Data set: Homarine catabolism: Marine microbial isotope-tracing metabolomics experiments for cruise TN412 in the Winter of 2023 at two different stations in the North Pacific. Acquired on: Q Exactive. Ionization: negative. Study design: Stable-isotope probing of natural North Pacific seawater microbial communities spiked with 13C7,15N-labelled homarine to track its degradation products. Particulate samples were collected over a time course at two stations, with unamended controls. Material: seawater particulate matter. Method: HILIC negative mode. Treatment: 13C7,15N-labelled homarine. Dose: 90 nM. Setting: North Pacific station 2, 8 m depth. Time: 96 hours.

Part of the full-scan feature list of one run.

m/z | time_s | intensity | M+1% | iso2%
140.046 | 134 | 6.9e4 | - | -
123.030 | 134 | 5.7e4 | - | -
170.996 | 134 | 5.4e4 | - | -
146.046 | 134 | 5.2e4 | - | -
205.087 | 135 | 8.6e4 | - | -
241.072 | 135 | 7.4e4 | - | -
61.027 | 135 | 7.3e4 | - | -
345.171 | 135 | 5.8e4 | - | -
73.016 | 135 | 4.9e4 | - | -
131.070 | 136 | 2.4e5 | - | -
165.091 | 136 | 1.1e5 | - | -
151.039 | 136 | 7.5e4 | - | -
127.039 | 136 | 5.5e4 | - | -
163.039 | 136 | 4.4e4 | - | -
235.109 | 137 | 3.3e5 | - | -
293.151 | 137 | 2.9e5 | - | -
157.086 | 137 | 2.4e5 | - | -
61.001 | 137 | 2.4e5 | - | -
143.070 | 137 | 2.1e5 | - | -
173.118 | 137 | 2.0e5 | - | -
381.192 | 137 | 2.0e5 | - | -
169.086 | 137 | 1.7e5 | - | -
193.087 | 137 | 1.6e5 | - | -
383.208 | 137 | 1.5e5 | 23 | -
327.135 | 137 | 1.4e5 | - | -
379.176 | 137 | 1.3e5 | - | -
245.103 | 137 | 1.3e5 | - | -
357.215 | 137 | 1.2e5 | - | -
181.086 | 137 | 1.2e5 | - | -
185.082 | 137 | 1.1e5 | - | -
397.187 | 137 | 1.1e5 | - | -
291.109 | 137 | 1.0e5 | - | -
297.171 | 137 | 8.8e4 | - | -
215.140 | 137 | 8.7e4 | - | -
111.044 | 137 | 8.7e4 | - | -
195.066 | 137 | 8.5e4 | - | -
227.140 | 137 | 8.5e4 | - | -
135.970 | 137 | 8.2e4 | - | -
316.188 | 137 | 7.8e4 | - | -
395.171 | 137 | 7.7e4 | - | -
379.116 | 137 | 6.7e4 | - | -
286.177 | 137 | 6.7e4 | - | -
187.098 | 137 | 6.0e4 | - | -
149.096 | 137 | 5.7e4 | - | -
141.091 | 137 | 5.6e4 | - | -
403.213 | 137 | 4.9e4 | - | -
201.124 | 138 | 5.0e5 | - | -
398.210 | 138 | 4.6e5 | 32 | -
237.124 | 138 | 4.4e5 | 14 | -
115.039 | 138 | 2.2e5 | - | -
399.202 | 138 | 1.4e5 | - | -
199.061 | 138 | 1.2e5 | - | -
197.082 | 138 | 9.7e4 | - | -
265.120 | 138 | 9.7e4 | - | -
272.162 | 138 | 9.2e4 | - | -
207.102 | 138 | 8.3e4 | - | -
113.060 | 138 | 6.5e4 | - | -
413.182 | 138 | 6.1e4 | - | -
107.049 | 138 | 6.0e4 | - | -
281.140 | 138 | 4.5e4 | - | -
208.110 | 139 | 3.4e5 | 21 | -
231.135 | 139 | 1.1e5 | - | -
141.055 | 139 | 9.8e4 | - | -
122.071 | 139 | 8.5e4 | - | -
179.071 | 139 | 6.4e4 | - | -
343.199 | 139 | 5.6e4 | - | -
417.229 | 139 | 7.0e4 | - | -
159.102 | 140 | 7.5e4 | - | -
96.044 | 140 | 5.0e4 | - | -
209.045 | 141 | 2.2e5 | - | -
76.987 | 141 | 1.9e5 | - | -
824.726 | 142 | 6.3e4 | - | -
265.130 | 143 | 2.6e5 | - | -
122.035 | 144 | 4.0e5 | - | -
90.970 | 144 | 1.9e5 | - | -
74.993 | 144 | 1.5e5 | - | -
140.965 | 144 | 7.8e4 | - | -
178.062 | 144 | 6.0e4 | - | -
230.105 | 144 | 5.7e4 | - | -
126.066 | 144 | 4.9e4 | - | -
101.034 | 144 | 4.7e4 | - | -
61.004 | 145 | 4.9e4 | - | -
211.912 | 146 | 5.7e4 | - | -
206.046 | 149 | 1.2e5 | - | -
95.975 | 149 | 4.5e4 | - | -
80.964 | 151 | 4.7e5 | - | -
546.825 | 151 | 6.2e4 | - | -
61.001 | 151 | 2.2e5 | - | -
61.027 | 151 | 6.9e4 | - | -
122.054 | 151 | 5.4e4 | - | -
227.105 | 153 | 4.7e4 | - | -
72.992 | 154 | 6.4e4 | - | -
108.056 | 155 | 2.7e5 | - | -
300.980 | 155 | 5.4e4 | - | -
122.035 | 156 | 4.7e5 | - | -
61.017 | 156 | 3.6e5 | - | -
144.056 | 156 | 2.8e5 | - | -
111.019 | 156 | 1.8e5 | - | -
137.035 | 156 | 1.6e5 | - | -
98.035 | 156 | 1.6e5 | - | -
84.019 | 156 | 1.6e5 | - | -
214.081 | 156 | 1.4e5 | - | -
94.029 | 156 | 1.3e5 | - | -
117.020 | 156 | 1.3e5 | - | -
243.100 | 156 | 7.8e4 | - | -
200.057 | 156 | 7.6e4 | - | -
115.050 | 156 | 7.2e4 | - | -
211.912 | 156 | 5.6e4 | - | -
158.035 | 156 | 5.4e4 | - | -
134.054 | 156 | 4.6e4 | - | -
88.039 | 157 | 6.1e4 | - | -
824.725 | 157 | 5.0e4 | - | -
113.023 | 158 | 2.1e5 | - | -
61.036 | 159 | 9.1e4 | - | -
96.008 | 160 | 1.0e5 | - | -
135.019 | 160 | 5.3e4 | - | -
99.055 | 160 | 5.1e4 | - | -
76.987 | 161 | 3.4e5 | - | -
121.029 | 161 | 2.5e5 | - | -
61.027 | 162 | 9.0e4 | - | -
122.035 | 163 | 3.5e5 | - | -
187.062 | 163 | 1.4e5 | - | -
119.024 | 163 | 1.4e5 | - | -
152.046 | 163 | 1.2e5 | - | -
188.057 | 163 | 8.6e4 | - | -
203.093 | 163 | 7.8e4 | - | -
72.008 | 163 | 7.6e4 | - | -
96.019 | 163 | 4.4e4 | - | -
134.035 | 163 | 4.5e5 | - | -
108.056 | 164 | 2.1e5 | - | -
166.062 | 164 | 8.7e4 | - | -
172.070 | 164 | 6.2e4 | - | -
146.046 | 164 | 5.8e4 | - | -
218.105 | 164 | 5.7e4 | - | -
170.996 | 164 | 5.6e4 | - | -
150.030 | 165 | 7.4e4 | - | -
149.082 | 166 | 7.2e4 | - | -
119.048 | 166 | 4.8e4 | - | -
122.035 | 167 | 4.0e5 | - | -
162.066 | 167 | 2.6e5 | - | -
134.071 | 167 | 2.3e5 | - | -
198.078 | 167 | 2.1e5 | - | -
107.037 | 167 | 1.3e5 | - | -
160.062 | 167 | 1.2e5 | - | -
210.078 | 167 | 9.3e4 | - | -
196.062 | 167 | 8.1e4 | - | -
159.030 | 167 | 7.4e4 | - | -
239.105 | 167 | 7.4e4 | - | -
193.073 | 167 | 6.7e4 | - | -
178.073 | 167 | 6.4e4 | - | -
189.089 | 167 | 5.9e4 | - | -
134.046 | 167 | 4.8e4 | - | -
241.084 | 168 | 6.1e4 | - | -
164.065 | 168 | 5.2e4 | - | -
176.093 | 168 | 4.8e4 | - | -
110.035 | 169 | 4.2e5 | - | -
108.019 | 169 | 2.6e5 | - | -
123.067 | 169 | 1.0e5 | - | -
85.040 | 169 | 6.6e4 | - | -
110.024 | 169 | 6.1e4 | - | -
114.935 | 169 | 5.8e4 | - | -
124.051 | 170 | 4.7e5 | - | -
147.067 | 170 | 4.3e5 | - | -
150.066 | 170 | 4.2e5 | - | -
159.067 | 170 | 4.1e5 | - | -
157.051 | 170 | 4.0e5 | 9 | -
65.997 | 170 | 3.6e5 | - | -
186.078 | 170 | 3.1e5 | - | -
90.009 | 170 | 2.9e5 | - | -
97.040 | 170 | 2.6e5 | - | -
116.024 | 170 | 2.5e5 | - | -
93.008 | 170 | 2.4e5 | - | -
172.062 | 170 | 2.4e5 | - | -
108.056 | 170 | 2.4e5 | - | -
99.019 | 170 | 2.3e5 | - | -
121.040 | 170 | 2.3e5 | - | -
146.071 | 170 | 2.3e5 | - | -
173.083 | 170 | 2.3e5 | - | -
98.024 | 170 | 2.1e5 | - | -
161.082 | 170 | 1.8e5 | - | -
119.060 | 170 | 1.7e5 | - | -
190.073 | 170 | 1.4e5 | - | -
165.077 | 170 | 1.4e5 | - | -
164.082 | 170 | 1.2e5 | - | -
94.040 | 170 | 1.1e5 | - | -
127.050 | 170 | 1.0e5 | - | -
201.078 | 170 | 1.0e5 | - | -
148.062 | 170 | 1.0e5 | - | -
135.030 | 170 | 9.8e4 | - | -
204.089 | 170 | 8.6e4 | - | -
164.046 | 170 | 8.2e4 | - | -
73.016 | 170 | 7.7e4 | - | -
169.051 | 170 | 6.7e4 | - | -
143.035 | 170 | 6.6e4 | - | -
151.050 | 170 | 5.1e4 | - | -
112.984 | 170 | 4.5e4 | - | -
126.030 | 170 | 4.5e4 | - | -
171.067 | 171 | 4.0e5 | - | -
174.078 | 171 | 1.2e5 | - | -
191.093 | 171 | 1.1e5 | - | -
184.062 | 171 | 1.1e5 | - | -
188.093 | 171 | 9.8e4 | - | -
109.010 | 171 | 8.6e4 | - | -
228.089 | 171 | 6.9e4 | - | -
255.100 | 171 | 6.0e4 | - | -
211.073 | 172 | 7.0e4 | - | -
114.935 | 172 | 6.4e4 | - | -
229.084 | 172 | 5.5e4 | - | -
237.089 | 172 | 5.5e4 | - | -
149.046 | 174 | 2.0e5 | - | -
146.035 | 174 | 1.3e5 | - | -
824.725 | 174 | 5.4e4 | - | -
123.055 | 174 | 4.9e5 | - | -
86.024 | 174 | 3.5e5 | - | -
69.008 | 175 | 2.3e5 | - | -
76.003 | 175 | 1.1e5 | - | -
84.027 | 175 | 8.3e4 | - | -
96.056 | 176 | 3.0e5 | - | -
189.078 | 176 | 2.2e5 | - | -
115.029 | 176 | 8.3e4 | - | -
155.035 | 176 | 6.9e4 | - | -
178.061 | 176 | 6.2e4 | - | -
129.045 | 176 | 4.6e4 | - | -
131.060 | 177 | 6.4e4 | - | -
293.176 | 177 | 5.3e4 | - | -
91.021 | 178 | 2.1e5 | - | -
471.943 | 178 | 5.8e4 | - | -
131.043 | 179 | 6.0e4 | - | -
115.050 | 180 | 5.6e4 | - | -
113.035 | 181 | 1.2e5 | - | -
78.918 | 181 | 5.3e4 | - | -
110.071 | 181 | 4.6e4 | - | -
115.075 | 182 | 1.5e5 | - | -
110.043 | 182 | 1.2e5 | - | -
170.996 | 183 | 4.8e4 | - | -
61.036 | 185 | 8.4e4 | - | -
137.071 | 185 | 5.8e4 | - | -
124.990 | 185 | 5.4e4 | - | -
121.028 | 185 | 2.8e5 | - | -
125.035 | 188 | 2.3e5 | - | -
115.075 | 188 | 1.7e5 | - | -
101.023 | 188 | 5.1e4 | - | -
95.975 | 188 | 4.8e4 | - | -
80.964 | 189 | 5.1e5 | - | -
121.029 | 189 | 3.0e5 | - | -
214.082 | 189 | 1.3e5 | - | -
183.067 | 189 | 9.9e4 | - | -
142.040 | 189 | 9.5e4 | - | -
546.825 | 189 | 6.2e4 | - | -
175.062 | 190 | 2.4e5 | - | -
160.051 | 190 | 1.4e5 | - | -
202.073 | 190 | 1.3e5 | - | -
158.046 | 190 | 1.2e5 | - | -
151.062 | 190 | 9.9e4 | - | -
225.089 | 190 | 9.7e4 | - | -
95.060 | 190 | 8.4e4 | - | -
143.035 | 190 | 7.3e4 | - | -
176.057 | 190 | 7.3e4 | - | -
187.073 | 190 | 6.5e4 | - | -
134.054 | 190 | 5.1e4 | - | -
206.950 | 190 | 4.5e4 | - | -
118.040 | 191 | 4.9e5 | - | -
135.055 | 191 | 1.4e5 | - | -
213.089 | 191 | 1.3e5 | - | -
92.032 | 191 | 1.2e5 | - | -
156.056 | 191 | 1.0e5 | - | -
79.029 | 191 | 9.7e4 | - | -
117.020 | 191 | 8.7e4 | - | -
139.050 | 191 | 7.9e4 | - | -
117.045 | 191 | 6.8e4 | - | -
151.070 | 191 | 5.0e4 | - | -
189.089 | 191 | 4.8e4 | - | -
66.009 | 192 | 4.7e5 | - | -
107.024 | 192 | 3.2e5 | - | -
67.029 | 192 | 2.5e5 | - | -
162.078 | 192 | 1.7e5 | - | -
123.019 | 192 | 9.7e4 | - | -
137.046 | 192 | 9.3e4 | - | -
179.057 | 192 | 8.1e4 | - | -
151.050 | 192 | 7.6e4 | - | -
159.030 | 192 | 7.5e4 | - | -
94.004 | 192 | 7.3e4 | - | -
193.073 | 192 | 6.5e4 | - | -
114.935 | 192 | 6.0e4 | - | -
191.057 | 192 | 5.7e4 | - | -
125.071 | 192 | 5.7e4 | - | -
132.019 | 192 | 5.4e4 | - | -
180.077 | 192 | 5.2e4 | - | -
104.024 | 193 | 1.2e5 | - | -
119.035 | 193 | 7.6e4 | - | -
300.980 | 193 | 6.4e4 | - | -
237.089 | 193 | 5.6e4 | - | -
209.045 | 194 | 6.7e4 | - | -
824.725 | 194 | 5.0e4 | - | -
119.048 | 194 | 4.8e4 | - | -
93.020 | 195 | 7.3e4 | - | -
112.039 | 195 | 6.1e4 | - | -
93.028 | 195 | 5.7e4 | - | -
116.034 | 195 | 5.2e4 | - | -
99.044 | 195 | 5.1e4 | - | -
92.026 | 195 | 5.0e4 | - | -
158.035 | 195 | 4.8e4 | - | -
192.089 | 195 | 4.6e4 | - | -
122.035 | 196 | 4.3e5 | - | -
124.051 | 196 | 3.7e5 | - | -
200.094 | 196 | 1.2e5 | - | -
134.059 | 196 | 6.9e4 | - | -
71.013 | 196 | 6.8e4 | - | -
230.105 | 196 | 5.9e4 | - | -
148.112 | 196 | 5.5e4 | - | -
131.043 | 196 | 5.2e4 | - | -
78.918 | 196 | 5.5e4 | - | -
199.170 | 196 | 5.5e4 | - | -
61.017 | 198 | 3.6e5 | - | -
173.046 | 198 | 1.2e5 | - | -
161.046 | 198 | 1.2e5 | - | -
147.030 | 198 | 9.2e4 | - | -
112.051 | 198 | 7.3e4 | - | -
255.100 | 198 | 5.6e4 | - | -
96.044 | 198 | 5.4e4 | - | -
126.030 | 198 | 4.6e4 | - | -
218.068 | 198 | 4.5e4 | - | -
61.001 | 199 | 2.7e5 | - | -
89.013 | 199 | 1.9e5 | - | -
133.040 | 199 | 1.4e5 | - | -
97.051 | 199 | 4.5e4 | - | -
122.035 | 200 | 4.2e5 | - | -
182.012 | 200 | 1.8e5 | - | -
158.072 | 200 | 1.1e5 | - | -
199.073 | 200 | 6.5e4 | - | -
147.056 | 200 | 5.7e4 | - | -
87.008 | 201 | 5.6e4 | - | -
117.055 | 201 | 5.1e4 | - | -
80.011 | 202 | 3.8e5 | - | -
114.935 | 202 | 5.3e4 | - | -
97.003 | 202 | 4.5e4 | - | -
137.054 | 203 | 5.1e4 | - | -
61.037 | 203 | 4.5e4 | - | -
107.043 | 206 | 4.6e5 | 12 | -
61.017 | 206 | 3.4e5 | - | -
138.066 | 206 | 2.8e5 | - | -
84.008 | 206 | 1.0e5 | - | -
111.008 | 206 | 4.7e4 | - | -
201.089 | 207 | 6.7e4 | - | -
218.105 | 207 | 5.8e4 | - | -
243.100 | 207 | 5.1e4 | - | -
164.057 | 207 | 5.1e4 | - | -
164.065 | 207 | 4.5e4 | - | -
265.129 | 207 | 1.0e5 | - | -
206.950 | 207 | 5.1e4 | - | -
201.124 | 210 | 1.3e5 | - | -
157.086 | 211 | 9.3e4 | - | -
61.036 | 212 | 8.2e4 | - | -
99.008 | 212 | 4.5e4 | - | -
99.055 | 214 | 5.3e4 | - | -
126.904 | 217 | 2.2e5 | - | -
61.027 | 217 | 8.5e4 | - | -
213.089 | 217 | 8.1e4 | - | -
159.030 | 217 | 5.2e4 | - | -
158.035 | 217 | 5.0e4 | - | -
136.051 | 218 | 5.1e5 | 9 | -
107.024 | 218 | 3.1e5 | - | -
135.067 | 218 | 2.9e5 | - | -
127.050 | 218 | 1.1e5 | - | -
216.089 | 218 | 1.0e5 | - | -
138.030 | 218 | 8.9e4 | - | -
112.050 | 218 | 7.2e4 | - | -
154.061 | 218 | 6.1e4 | - | -
108.044 | 218 | 5.6e4 | - | -
149.082 | 218 | 5.3e4 | - | -
93.018 | 218 | 4.8e4 | - | -
176.057 | 218 | 4.4e4 | - | -
212.132 | 218 | 4.4e4 | - | -
187.073 | 218 | 5.2e4 | - | -
231.135 | 219 | 8.0e4 | - | -
133.991 | 219 | 6.3e4 | - | -
114.935 | 219 | 5.1e4 | - | -
61.017 | 220 | 3.7e5 | - | -
61.027 | 222 | 6.9e4 | - | -
152.001 | 223 | 1.1e5 | - | -
238.127 | 224 | 4.9e4 | - | -
61.001 | 226 | 1.5e5 | - | -
117.928 | 227 | 4.7e4 | - | -
157.011 | 227 | 4.5e4 | - | -
61.115 | 228 | 1.7e5 | - | -
82.029 | 229 | 4.7e5 | - | -
140.046 | 229 | 1.2e5 | - | -
72.992 | 229 | 7.5e4 | - | -
134.046 | 229 | 7.4e4 | - | -
191.057 | 229 | 6.7e4 | - | -
100.003 | 229 | 5.5e4 | - | -
158.035 | 231 | 5.9e4 | - | -
114.935 | 231 | 4.7e4 | - | -
211.073 | 231 | 4.5e4 | - | -
115.075 | 232 | 1.7e5 | - | -
61.001 | 233 | 2.4e5 | - | -
147.056 | 233 | 4.7e4 | - | -
101.023 | 235 | 5.9e4 | - | -
87.044 | 237 | 3.8e5 | - | -
187.108 | 237 | 2.0e5 | - | -
